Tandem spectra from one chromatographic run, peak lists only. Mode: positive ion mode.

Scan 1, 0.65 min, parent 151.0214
* 66.018 | 37
* 68.982 | 100
* 69.982 | 16
* 70.982 | 9
* 82.014 | 27
* 83.012 | 4
* 86.992 | 26
* 96.987 | 15
* 100.024 | 6
* 110.008 | 59
* 111.012 | 8
* 128.021 | 29
* 129.021 | 5
* 130.014 | 6

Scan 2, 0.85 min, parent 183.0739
* 69.034 | 100
* 70.037 | 4
* 71.049 | 5
* 73.026 | 8
* 81.033 | 6
* 83.049 | 27
* 85.028 | 27
* 87.045 | 4
* 99.046 | 9
* 103.038 | 5
* 111.043 | 8
* 119.053 | 4
* 123.044 | 5
* 147.080 | 5

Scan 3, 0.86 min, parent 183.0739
* 61.031 | 21
* 69.034 | 100
* 71.051 | 4
* 73.027 | 6
* 81.037 | 4
* 83.050 | 23
* 85.028 | 20
* 87.047 | 8
* 91.057 | 14
* 95.047 | 7
* 99.045 | 5
* 111.046 | 7
* 117.050 | 4
* 129.054 | 6

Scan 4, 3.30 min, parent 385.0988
* 85.030 | 12
* 87.005 | 6
* 97.026 | 11
* 99.048 | 8
* 105.018 | 7
* 109.026 | 5
* 127.040 | 15
* 137.059 | 100
* 159.029 | 6

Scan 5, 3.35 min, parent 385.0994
* 69.033 | 7
* 81.032 | 7
* 85.026 | 8
* 97.025 | 5
* 105.018 | 7
* 109.027 | 12
* 127.040 | 16
* 137.060 | 100
* 138.065 | 12
* 145.054 | 8
* 159.030 | 14
* 233.048 | 6

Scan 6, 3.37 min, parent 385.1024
* 69.033 | 6
* 81.035 | 4
* 85.029 | 6
* 87.006 | 5
* 109.030 | 7
* 127.039 | 17
* 137.059 | 100
* 138.061 | 11
* 145.052 | 8
* 159.035 | 7
* 231.047 | 4

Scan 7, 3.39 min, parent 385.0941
* 73.028 | 4
* 85.026 | 6
* 87.016 | 4
* 97.029 | 11
* 105.019 | 9
* 109.035 | 6
* 127.041 | 15
* 137.059 | 100
* 138.063 | 7
* 139.071 | 6
* 145.050 | 5
* 159.028 | 11
* 177.044 | 4

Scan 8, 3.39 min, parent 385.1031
* 81.030 | 5
* 85.027 | 8
* 99.046 | 6
* 109.028 | 7
* 127.041 | 6
* 137.060 | 100
* 138.060 | 11
* 145.056 | 4
* 159.029 | 11
* 231.041 | 3

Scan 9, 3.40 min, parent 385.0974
* 85.027 | 10
* 87.008 | 4
* 105.019 | 6
* 109.026 | 11
* 127.037 | 11
* 128.038 | 4
* 137.060 | 100
* 138.061 | 13
* 145.047 | 4
* 147.028 | 5
* 159.028 | 7

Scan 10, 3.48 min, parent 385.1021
* 81.034 | 3
* 85.027 | 11
* 87.006 | 8
* 97.026 | 6
* 99.045 | 4
* 109.027 | 6
* 127.038 | 12
* 137.059 | 100
* 138.062 | 5
* 145.046 | 6
* 159.029 | 4
* 163.040 | 3

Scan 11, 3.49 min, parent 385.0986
* 69.031 | 4
* 81.033 | 6
* 85.028 | 14
* 87.005 | 6
* 97.030 | 5
* 99.044 | 5
* 109.031 | 10
* 127.042 | 12
* 137.059 | 100
* 138.062 | 18
* 145.050 | 11
* 147.022 | 4
* 159.029 | 8
* 179.077 | 4

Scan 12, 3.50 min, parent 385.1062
* 85.029 | 8
* 97.027 | 3
* 99.045 | 2
* 105.018 | 5
* 109.030 | 6
* 127.038 | 13
* 137.059 | 100
* 138.062 | 13
* 145.051 | 5
* 155.036 | 3
* 159.028 | 9

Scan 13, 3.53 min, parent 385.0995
* 68.995 | 4
* 69.034 | 5
* 73.028 | 4
* 81.033 | 3
* 85.028 | 9
* 86.028 | 3
* 97.029 | 6
* 105.018 | 7
* 109.029 | 9
* 127.039 | 12
* 137.059 | 100
* 138.062 | 14
* 145.052 | 7
* 159.034 | 5

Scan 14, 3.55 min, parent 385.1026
* 69.031 | 2
* 71.048 | 2
* 81.029 | 3
* 85.028 | 13
* 87.008 | 2
* 97.028 | 4
* 105.018 | 4
* 109.030 | 6
* 127.037 | 13
* 137.060 | 100
* 138.064 | 10
* 145.048 | 4
* 159.042 | 3
* 163.049 | 3

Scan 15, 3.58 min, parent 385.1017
* 69.032 | 2
* 81.032 | 5
* 85.027 | 8
* 97.029 | 3
* 99.045 | 2
* 105.017 | 4
* 109.028 | 11
* 127.037 | 13
* 137.060 | 100
* 138.063 | 11
* 145.049 | 3
* 147.032 | 3
* 159.028 | 5
* 207.062 | 3

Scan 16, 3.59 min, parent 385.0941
* 81.031 | 3
* 85.029 | 9
* 86.023 | 3
* 87.007 | 3
* 97.030 | 5
* 99.045 | 4
* 105.022 | 3
* 109.030 | 9
* 127.038 | 12
* 129.045 | 2
* 137.060 | 100
* 138.063 | 10
* 145.046 | 2
* 159.028 | 6

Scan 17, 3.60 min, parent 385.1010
* 81.029 | 4
* 85.028 | 7
* 87.007 | 5
* 97.027 | 6
* 105.018 | 4
* 109.027 | 7
* 127.039 | 14
* 129.017 | 4
* 137.060 | 100
* 137.110 | 3
* 138.062 | 15
* 145.048 | 5
* 159.027 | 9
* 303.334 | 3

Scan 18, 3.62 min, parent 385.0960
* 81.033 | 3
* 85.027 | 10
* 87.007 | 4
* 97.030 | 4
* 99.041 | 3
* 105.019 | 5
* 109.027 | 8
* 127.039 | 14
* 137.060 | 100
* 138.060 | 7
* 145.051 | 4
* 159.032 | 2
* 163.041 | 3

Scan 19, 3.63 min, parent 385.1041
* 68.995 | 2
* 81.030 | 3
* 85.028 | 11
* 87.006 | 6
* 105.016 | 6
* 109.028 | 4
* 127.038 | 14
* 137.060 | 100
* 138.062 | 11
* 145.047 | 6
* 159.029 | 4
* 231.070 | 2

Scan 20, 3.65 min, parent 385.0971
* 69.032 | 5
* 81.036 | 3
* 85.026 | 9
* 97.028 | 4
* 99.039 | 4
* 105.018 | 6
* 109.029 | 3
* 127.037 | 10
* 128.042 | 4
* 137.060 | 100
* 138.064 | 13
* 145.047 | 3
* 147.031 | 3
* 159.026 | 6

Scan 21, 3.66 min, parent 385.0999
* 81.033 | 3
* 85.028 | 10
* 87.006 | 2
* 97.026 | 5
* 105.019 | 4
* 109.026 | 9
* 127.041 | 12
* 137.059 | 100
* 138.062 | 8
* 145.051 | 3
* 159.029 | 6

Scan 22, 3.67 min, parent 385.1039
* 81.032 | 4
* 85.027 | 12
* 87.008 | 2
* 97.029 | 5
* 105.018 | 4
* 109.027 | 7
* 127.038 | 18
* 137.060 | 100
* 138.064 | 8
* 145.047 | 5
* 159.030 | 7
* 213.047 | 2

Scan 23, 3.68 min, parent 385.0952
* 69.033 | 2
* 81.031 | 3
* 85.029 | 11
* 97.027 | 4
* 99.042 | 4
* 105.018 | 4
* 109.030 | 6
* 127.038 | 10
* 129.020 | 3
* 137.059 | 100
* 138.063 | 11
* 139.067 | 3
* 145.050 | 6
* 159.027 | 4

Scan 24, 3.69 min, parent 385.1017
* 69.032 | 3
* 85.028 | 11
* 87.008 | 5
* 97.029 | 5
* 105.020 | 3
* 109.028 | 5
* 127.041 | 12
* 137.061 | 100
* 138.064 | 8
* 145.049 | 6
* 147.027 | 2
* 159.032 | 5
* 231.043 | 3
* 282.317 | 2

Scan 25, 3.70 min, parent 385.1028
* 71.050 | 2
* 81.037 | 3
* 85.029 | 11
* 87.008 | 3
* 97.026 | 4
* 99.044 | 3
* 105.021 | 3
* 109.029 | 6
* 127.040 | 11
* 137.060 | 100
* 138.064 | 10
* 145.051 | 4
* 159.030 | 3
* 231.045 | 2

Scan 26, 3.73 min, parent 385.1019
* 69.040 | 3
* 85.029 | 14
* 87.009 | 4
* 91.038 | 3
* 97.029 | 3
* 99.047 | 3
* 105.021 | 6
* 109.028 | 11
* 127.039 | 17
* 137.061 | 100
* 138.061 | 9
* 145.053 | 5
* 159.030 | 4
* 231.059 | 3

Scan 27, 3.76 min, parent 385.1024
* 81.032 | 5
* 85.029 | 10
* 97.029 | 3
* 99.044 | 4
* 109.026 | 6
* 127.037 | 9
* 137.060 | 100
* 138.063 | 11
* 145.049 | 4
* 159.028 | 7

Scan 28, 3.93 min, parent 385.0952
* 81.034 | 4
* 85.029 | 13
* 87.005 | 3
* 97.028 | 6
* 99.043 | 4
* 109.025 | 9
* 123.096 | 3
* 127.040 | 8
* 135.121 | 3
* 137.060 | 100
* 138.061 | 11
* 145.048 | 3
* 159.030 | 5
* 207.142 | 3

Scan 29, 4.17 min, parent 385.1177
* 69.031 | 6
* 81.034 | 7
* 85.029 | 16
* 87.007 | 5
* 97.029 | 4
* 99.047 | 5
* 105.018 | 4
* 109.028 | 10
* 127.038 | 11
* 137.060 | 100
* 138.060 | 7
* 145.049 | 5
* 159.033 | 5
* 163.051 | 4

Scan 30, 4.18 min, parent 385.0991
* 69.031 | 4
* 81.031 | 4
* 85.028 | 12
* 87.007 | 4
* 91.040 | 5
* 97.030 | 4
* 105.017 | 6
* 109.028 | 12
* 127.038 | 7
* 137.060 | 100
* 138.063 | 10
* 159.029 | 11
* 163.037 | 5
* 207.065 | 3

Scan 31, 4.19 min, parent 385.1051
* 69.036 | 3
* 85.028 | 16
* 87.010 | 2
* 97.034 | 5
* 99.045 | 3
* 105.016 | 4
* 109.028 | 5
* 127.039 | 9
* 129.021 | 2
* 137.059 | 100
* 138.062 | 10
* 159.030 | 5
* 163.042 | 4

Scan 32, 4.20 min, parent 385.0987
* 81.030 | 5
* 85.029 | 11
* 87.007 | 4
* 97.026 | 4
* 105.020 | 5
* 109.032 | 4
* 127.039 | 15
* 137.061 | 100
* 138.061 | 9
* 139.064 | 2
* 145.051 | 5
* 159.030 | 10
* 231.053 | 5
* 231.089 | 2

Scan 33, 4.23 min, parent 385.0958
* 69.032 | 4
* 85.029 | 10
* 87.007 | 2
* 97.028 | 7
* 105.020 | 5
* 109.027 | 8
* 127.039 | 16
* 137.060 | 100
* 138.063 | 10
* 145.051 | 5
* 159.033 | 5
* 163.039 | 3
* 207.081 | 2
* 361.195 | 2

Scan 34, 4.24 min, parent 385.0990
* 73.028 | 3
* 81.031 | 3
* 85.028 | 11
* 87.006 | 5
* 97.030 | 2
* 99.045 | 2
* 105.016 | 5
* 109.029 | 6
* 127.039 | 11
* 137.060 | 100
* 138.066 | 9
* 145.045 | 4
* 147.031 | 2
* 159.031 | 5

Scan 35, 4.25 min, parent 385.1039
* 69.033 | 3
* 85.027 | 9
* 87.008 | 2
* 97.032 | 3
* 99.045 | 6
* 109.028 | 4
* 127.039 | 12
* 128.038 | 3
* 137.059 | 100
* 138.063 | 12
* 145.047 | 4
* 159.028 | 7
* 207.073 | 3
* 351.147 | 3

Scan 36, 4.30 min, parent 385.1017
* 81.034 | 3
* 85.029 | 10
* 87.008 | 4
* 97.028 | 3
* 99.045 | 3
* 105.020 | 3
* 109.029 | 7
* 127.038 | 10
* 129.019 | 2
* 137.060 | 100
* 138.064 | 9
* 145.051 | 4
* 159.027 | 12
* 207.065 | 2

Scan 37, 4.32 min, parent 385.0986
* 69.033 | 3
* 81.032 | 2
* 85.028 | 10
* 97.027 | 5
* 99.044 | 2
* 105.017 | 4
* 109.027 | 8
* 127.040 | 17
* 137.059 | 100
* 138.066 | 6
* 145.049 | 5
* 159.031 | 5
* 163.038 | 2
* 207.070 | 5

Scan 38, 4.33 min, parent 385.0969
* 81.036 | 2
* 85.028 | 11
* 87.008 | 3
* 97.026 | 5
* 105.018 | 7
* 109.028 | 6
* 127.038 | 12
* 137.059 | 100
* 138.063 | 8
* 145.051 | 3
* 159.028 | 7
* 159.056 | 3
* 163.041 | 3
* 207.068 | 3

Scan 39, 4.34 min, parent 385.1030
* 69.033 | 3
* 85.027 | 9
* 87.006 | 4
* 97.027 | 8
* 99.044 | 3
* 105.016 | 4
* 109.030 | 4
* 127.039 | 10
* 129.019 | 5
* 137.060 | 100
* 138.062 | 10
* 145.048 | 4
* 159.028 | 6
* 207.067 | 2

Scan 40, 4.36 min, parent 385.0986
* 69.032 | 3
* 81.032 | 5
* 85.028 | 10
* 97.027 | 4
* 99.046 | 3
* 105.018 | 4
* 109.031 | 2
* 127.038 | 13
* 137.060 | 100
* 138.065 | 6
* 145.054 | 2
* 159.029 | 8
* 163.040 | 4
* 231.049 | 2

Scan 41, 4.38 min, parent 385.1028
* 81.032 | 4
* 85.029 | 10
* 87.006 | 4
* 97.029 | 3
* 99.045 | 2
* 105.019 | 8
* 109.027 | 7
* 127.039 | 13
* 137.060 | 100
* 138.062 | 11
* 145.049 | 5
* 159.030 | 6
* 163.038 | 3

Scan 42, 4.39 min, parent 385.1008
* 69.034 | 3
* 81.034 | 3
* 85.029 | 11
* 87.007 | 4
* 97.028 | 3
* 99.045 | 2
* 105.017 | 4
* 109.028 | 5
* 127.039 | 10
* 137.060 | 100
* 138.063 | 10
* 145.048 | 6
* 159.027 | 4
* 163.039 | 4

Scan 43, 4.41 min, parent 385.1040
* 85.028 | 7
* 87.009 | 3
* 97.029 | 3
* 99.043 | 4
* 105.018 | 4
* 109.027 | 5
* 127.039 | 11
* 137.060 | 100
* 138.061 | 10
* 145.048 | 4
* 159.029 | 6
* 163.039 | 5

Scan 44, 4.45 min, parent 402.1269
* 81.033 | 3
* 85.028 | 10
* 97.027 | 3
* 99.047 | 2
* 99.080 | 2
* 109.030 | 2
* 127.037 | 10
* 128.040 | 2
* 129.022 | 2
* 137.059 | 100
* 138.065 | 6
* 145.051 | 5
* 159.027 | 13
* 231.046 | 2

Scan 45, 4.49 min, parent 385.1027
* 81.033 | 3
* 85.028 | 10
* 87.007 | 4
* 97.029 | 3
* 99.044 | 3
* 105.018 | 4
* 109.028 | 7
* 127.039 | 10
* 137.060 | 100
* 138.064 | 10
* 145.049 | 4
* 159.029 | 6

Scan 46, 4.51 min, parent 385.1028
* 69.032 | 3
* 81.033 | 2
* 85.028 | 11
* 87.008 | 4
* 97.028 | 5
* 99.045 | 3
* 105.017 | 4
* 109.027 | 7
* 127.040 | 10
* 137.060 | 100
* 138.063 | 10
* 145.049 | 4
* 159.029 | 5

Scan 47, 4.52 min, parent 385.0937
* 69.032 | 3
* 81.033 | 2
* 85.028 | 11
* 87.006 | 4
* 97.028 | 4
* 99.043 | 3
* 105.019 | 3
* 109.028 | 5
* 127.038 | 14
* 137.060 | 100
* 138.062 | 11
* 145.049 | 5
* 159.029 | 7

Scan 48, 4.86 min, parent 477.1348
* 97.031 | 15
* 103.050 | 4
* 123.050 | 5
* 135.052 | 6
* 149.091 | 4
* 153.055 | 9
* 163.039 | 100
* 164.043 | 22
* 231.082 | 4
* 325.093 | 19
* 326.095 | 5

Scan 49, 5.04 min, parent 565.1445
* 379.079 | 36
* 397.090 | 28
* 409.091 | 63
* 410.093 | 32
* 421.090 | 27
* 427.104 | 64
* 445.114 | 47
* 469.113 | 40
* 481.110 | 41
* 499.125 | 34
* 511.123 | 57
* 512.129 | 26
* 529.134 | 100
* 547.144 | 54

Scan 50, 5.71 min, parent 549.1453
* 309.072 | 21
* 363.085 | 24
* 393.099 | 79
* 394.097 | 18
* 411.107 | 100
* 412.109 | 29
* 459.122 | 15
* 465.123 | 34
* 477.142 | 14
* 483.130 | 20
* 495.131 | 38
* 513.142 | 25
* 514.135 | 14
* 531.138 | 15

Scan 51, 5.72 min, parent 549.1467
* 339.082 | 13
* 363.090 | 41
* 375.084 | 27
* 393.095 | 83
* 394.098 | 21
* 411.107 | 100
* 412.116 | 21
* 429.105 | 13
* 459.130 | 13
* 465.113 | 26
* 483.129 | 23
* 495.120 | 69
* 513.138 | 37
* 514.154 | 18

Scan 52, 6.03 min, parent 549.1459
* 363.087 | 59
* 381.097 | 100
* 393.098 | 55
* 405.093 | 37
* 411.110 | 40
* 429.117 | 74
* 435.106 | 50
* 441.117 | 58
* 453.124 | 68
* 477.121 | 38
* 483.128 | 39
* 495.129 | 54
* 513.140 | 73
* 531.145 | 35

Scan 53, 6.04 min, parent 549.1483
* 363.088 | 89
* 381.100 | 88
* 393.095 | 74
* 405.094 | 48
* 411.106 | 65
* 429.118 | 87
* 435.105 | 74
* 441.111 | 100
* 453.113 | 79
* 477.120 | 63
* 483.126 | 48
* 495.132 | 87
* 513.136 | 87
* 531.147 | 71

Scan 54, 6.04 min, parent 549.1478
* 363.088 | 87
* 381.095 | 99
* 393.100 | 76
* 411.110 | 60
* 423.110 | 40
* 429.119 | 79
* 435.112 | 50
* 441.120 | 65
* 453.121 | 93
* 465.121 | 49
* 477.115 | 69
* 495.124 | 68
* 513.140 | 100
* 531.146 | 50

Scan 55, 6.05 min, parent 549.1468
* 363.085 | 57
* 381.096 | 100
* 393.097 | 52
* 411.108 | 44
* 423.111 | 44
* 429.117 | 98
* 435.106 | 52
* 441.118 | 58
* 453.117 | 64
* 465.116 | 37
* 477.116 | 37
* 495.127 | 69
* 513.137 | 81
* 531.150 | 63

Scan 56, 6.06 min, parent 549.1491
* 363.088 | 68
* 381.097 | 100
* 393.100 | 54
* 411.107 | 57
* 423.103 | 43
* 429.118 | 93
* 435.106 | 60
* 441.119 | 50
* 453.119 | 73
* 465.120 | 53
* 477.120 | 46
* 495.126 | 63
* 513.144 | 83
* 531.152 | 53

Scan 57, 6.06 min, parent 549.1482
* 363.088 | 65
* 381.096 | 100
* 393.096 | 53
* 399.105 | 39
* 411.107 | 50
* 423.110 | 43
* 429.114 | 96
* 435.111 | 59
* 441.117 | 66
* 453.116 | 82
* 465.118 | 52
* 495.128 | 66
* 513.146 | 89
* 531.145 | 42

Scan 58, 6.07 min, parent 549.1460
* 363.085 | 62
* 381.096 | 99
* 393.097 | 56
* 411.110 | 56
* 429.113 | 100
* 435.112 | 43
* 441.118 | 51
* 453.116 | 79
* 465.124 | 54
* 477.116 | 44
* 483.127 | 35
* 495.120 | 67
* 513.144 | 86
* 531.151 | 56

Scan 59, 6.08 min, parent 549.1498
* 363.085 | 62
* 381.095 | 100
* 393.101 | 73
* 411.108 | 60
* 423.115 | 43
* 429.112 | 80
* 435.106 | 47
* 441.117 | 70
* 453.122 | 82
* 465.120 | 69
* 477.115 | 53
* 495.129 | 86
* 513.134 | 88
* 514.143 | 36

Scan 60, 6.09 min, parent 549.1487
* 363.088 | 60
* 381.096 | 100
* 393.096 | 63
* 411.106 | 54
* 429.116 | 65
* 435.109 | 32
* 441.114 | 44
* 453.120 | 65
* 465.111 | 38
* 477.117 | 55
* 483.127 | 37
* 495.125 | 53
* 513.136 | 81
* 531.142 | 55

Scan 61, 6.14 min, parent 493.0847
* 149.097 | 11
* 179.059 | 5
* 263.109 | 5
* 287.053 | 10
* 302.078 | 6
* 317.065 | 100
* 317.164 | 6
* 318.071 | 15
* 318.193 | 9
* 319.068 | 6

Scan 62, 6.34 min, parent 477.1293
* 97.029 | 4
* 107.048 | 2
* 127.036 | 3
* 135.049 | 4
* 153.056 | 5
* 163.039 | 100
* 164.042 | 11
* 181.048 | 8
* 325.095 | 14

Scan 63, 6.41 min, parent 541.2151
* 69.032 | 7
* 81.070 | 15
* 121.105 | 10
* 149.059 | 6
* 149.097 | 100
* 150.101 | 6
* 167.070 | 11
* 167.106 | 54
* 195.064 | 7
* 214.075 | 6
* 293.137 | 20
* 311.147 | 42
* 312.158 | 10
* 329.161 | 21

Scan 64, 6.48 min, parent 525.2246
* 107.074 | 6
* 121.101 | 6
* 131.089 | 5
* 145.047 | 6
* 149.096 | 100
* 150.101 | 7
* 167.107 | 25
* 179.069 | 9
* 197.080 | 8
* 293.137 | 22
* 294.123 | 6
* 311.149 | 37
* 312.143 | 7

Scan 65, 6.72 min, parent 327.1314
* 69.036 | 5
* 103.059 | 13
* 131.050 | 100
* 132.050 | 10
* 149.096 | 5
* 249.083 | 4

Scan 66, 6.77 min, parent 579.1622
* 71.048 | 4
* 85.027 | 15
* 127.042 | 4
* 129.056 | 8
* 145.048 | 4
* 147.063 | 4
* 148.064 | 3
* 271.061 | 100
* 272.062 | 15
* 273.072 | 7
* 379.141 | 4
* 433.111 | 6
* 434.092 | 3

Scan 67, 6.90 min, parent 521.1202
* 87.005 | 5
* 99.042 | 6
* 109.032 | 6
* 127.037 | 12
* 153.018 | 25
* 227.074 | 13
* 235.224 | 6
* 255.062 | 14
* 273.078 | 100
* 274.078 | 10
* 329.199 | 5

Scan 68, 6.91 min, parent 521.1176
* 55.024 | 6
* 85.025 | 6
* 87.006 | 5
* 127.046 | 6
* 128.035 | 5
* 134.072 | 5
* 153.018 | 20
* 227.066 | 13
* 231.046 | 5
* 255.060 | 11
* 273.077 | 100
* 274.080 | 18
* 297.097 | 5
* 311.139 | 8

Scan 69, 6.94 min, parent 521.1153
* 71.051 | 4
* 115.070 | 5
* 127.040 | 18
* 145.046 | 4
* 153.018 | 25
* 159.021 | 7
* 199.072 | 4
* 227.067 | 21
* 245.080 | 5
* 255.062 | 10
* 273.075 | 100
* 274.076 | 30
* 275.083 | 4
* 360.128 | 4

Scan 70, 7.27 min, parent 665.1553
* 85.026 | 7
* 109.030 | 9
* 127.039 | 9
* 145.048 | 13
* 159.030 | 10
* 271.060 | 100
* 272.065 | 10
* 326.112 | 6
* 359.087 | 5
* 502.070 | 5
* 519.107 | 12
* 520.112 | 6

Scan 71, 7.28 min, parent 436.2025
* 91.054 | 5
* 97.024 | 8
* 127.039 | 7
* 135.115 | 17
* 153.128 | 100
* 154.135 | 14

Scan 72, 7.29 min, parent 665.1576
* 85.027 | 6
* 109.027 | 7
* 127.039 | 11
* 129.052 | 4
* 145.048 | 16
* 159.027 | 5
* 231.048 | 8
* 232.060 | 5
* 271.060 | 100
* 272.059 | 20
* 314.051 | 4
* 519.113 | 12
* 520.132 | 4

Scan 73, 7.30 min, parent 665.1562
* 85.026 | 10
* 127.040 | 6
* 145.049 | 10
* 159.033 | 5
* 231.056 | 4
* 271.061 | 100
* 271.235 | 3
* 272.066 | 16
* 273.079 | 5
* 519.120 | 12
* 520.137 | 4

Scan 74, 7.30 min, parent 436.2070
* 71.050 | 5
* 81.071 | 7
* 93.069 | 11
* 135.116 | 13
* 145.053 | 8
* 153.127 | 100
* 154.128 | 18
* 189.037 | 6
* 231.051 | 4

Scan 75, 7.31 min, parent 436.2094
* 71.052 | 5
* 73.064 | 4
* 79.054 | 4
* 81.068 | 4
* 127.050 | 4
* 135.119 | 11
* 153.128 | 100
* 154.130 | 11

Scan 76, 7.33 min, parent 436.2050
* 71.049 | 5
* 81.069 | 5
* 85.026 | 6
* 105.020 | 6
* 135.117 | 14
* 153.129 | 100
* 154.131 | 14

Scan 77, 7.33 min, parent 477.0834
* 163.039 | 9
* 279.182 | 5
* 301.071 | 100
* 302.076 | 17
* 315.080 | 22
* 316.086 | 9
* 412.743 | 8

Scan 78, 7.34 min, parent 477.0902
* 149.132 | 5
* 301.073 | 100
* 302.074 | 18
* 309.236 | 5
* 315.084 | 11
* 329.153 | 5

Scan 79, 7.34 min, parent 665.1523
* 85.030 | 6
* 105.018 | 4
* 127.039 | 10
* 145.048 | 9
* 147.025 | 3
* 147.065 | 2
* 157.071 | 2
* 159.033 | 3
* 231.048 | 5
* 255.088 | 2
* 271.061 | 100
* 272.064 | 13
* 519.108 | 22
* 520.105 | 6

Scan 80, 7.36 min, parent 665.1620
* 85.027 | 5
* 109.028 | 3
* 127.040 | 11
* 129.053 | 2
* 145.051 | 6
* 147.066 | 2
* 159.027 | 2
* 231.051 | 4
* 271.061 | 100
* 272.062 | 18
* 519.112 | 12
* 520.116 | 4
* 521.207 | 2

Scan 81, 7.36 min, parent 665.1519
* 69.036 | 3
* 85.028 | 7
* 109.030 | 4
* 127.041 | 4
* 129.058 | 3
* 145.051 | 5
* 159.028 | 4
* 182.083 | 2
* 231.045 | 3
* 271.060 | 100
* 272.067 | 15
* 273.109 | 3
* 519.109 | 15
* 520.111 | 3

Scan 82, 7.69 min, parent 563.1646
* 71.049 | 4
* 85.033 | 5
* 129.061 | 7
* 165.080 | 3
* 255.066 | 100
* 256.070 | 11
* 256.116 | 4
* 417.117 | 26
* 418.125 | 6

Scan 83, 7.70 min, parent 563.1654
* 85.028 | 12
* 129.056 | 7
* 207.059 | 3
* 255.066 | 100
* 256.072 | 23
* 417.118 | 32
* 418.117 | 10

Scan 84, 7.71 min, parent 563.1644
* 57.035 | 3
* 71.049 | 5
* 85.028 | 10
* 129.055 | 7
* 147.047 | 3
* 243.061 | 3
* 255.066 | 100
* 256.065 | 13
* 256.114 | 5
* 417.121 | 35
* 418.111 | 10
* 421.155 | 5

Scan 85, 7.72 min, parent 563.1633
* 71.046 | 4
* 85.029 | 8
* 195.064 | 3
* 207.072 | 4
* 255.065 | 100
* 256.071 | 18
* 417.110 | 32
* 418.121 | 9

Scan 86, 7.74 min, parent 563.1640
* 85.027 | 11
* 129.058 | 5
* 139.072 | 4
* 177.044 | 4
* 177.077 | 5
* 178.058 | 5
* 255.066 | 100
* 256.065 | 17
* 395.063 | 4
* 417.123 | 25
* 418.122 | 7
* 425.097 | 5
* 425.157 | 6

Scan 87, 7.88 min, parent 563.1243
* 97.026 | 5
* 255.067 | 100
* 256.071 | 15
* 257.074 | 4
* 431.098 | 13
* 563.133 | 4

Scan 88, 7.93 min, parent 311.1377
* 71.051 | 6
* 79.055 | 12
* 81.034 | 11
* 85.029 | 7
* 93.070 | 17
* 94.073 | 6
* 97.032 | 5
* 109.027 | 8
* 121.101 | 26
* 149.095 | 100
* 150.100 | 15
* 167.107 | 17
* 177.146 | 5
* 293.134 | 7

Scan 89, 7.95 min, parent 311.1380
* 71.062 | 8
* 81.034 | 17
* 85.027 | 13
* 91.059 | 8
* 93.071 | 38
* 97.062 | 8
* 99.042 | 9
* 105.070 | 13
* 109.029 | 10
* 121.101 | 42
* 149.096 | 100
* 150.105 | 8
* 167.107 | 25
* 293.142 | 9

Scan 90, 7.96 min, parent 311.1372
* 79.054 | 7
* 81.032 | 12
* 93.067 | 10
* 93.106 | 7
* 97.027 | 6
* 109.026 | 6
* 121.100 | 35
* 125.063 | 9
* 127.032 | 6
* 149.095 | 100
* 150.103 | 9
* 167.105 | 17
* 167.193 | 5
* 293.140 | 8

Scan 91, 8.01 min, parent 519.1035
* 85.028 | 14
* 97.028 | 8
* 99.043 | 5
* 105.022 | 5
* 109.027 | 12
* 127.038 | 15
* 145.046 | 11
* 159.029 | 14
* 268.812 | 5
* 271.058 | 100
* 272.062 | 10
* 273.074 | 5

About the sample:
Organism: Eremophila alternifolia
Instrument: micrOTOF-Q II
Setting: eremean
Phylogenetic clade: ag
Material: leaf extract
Dataset: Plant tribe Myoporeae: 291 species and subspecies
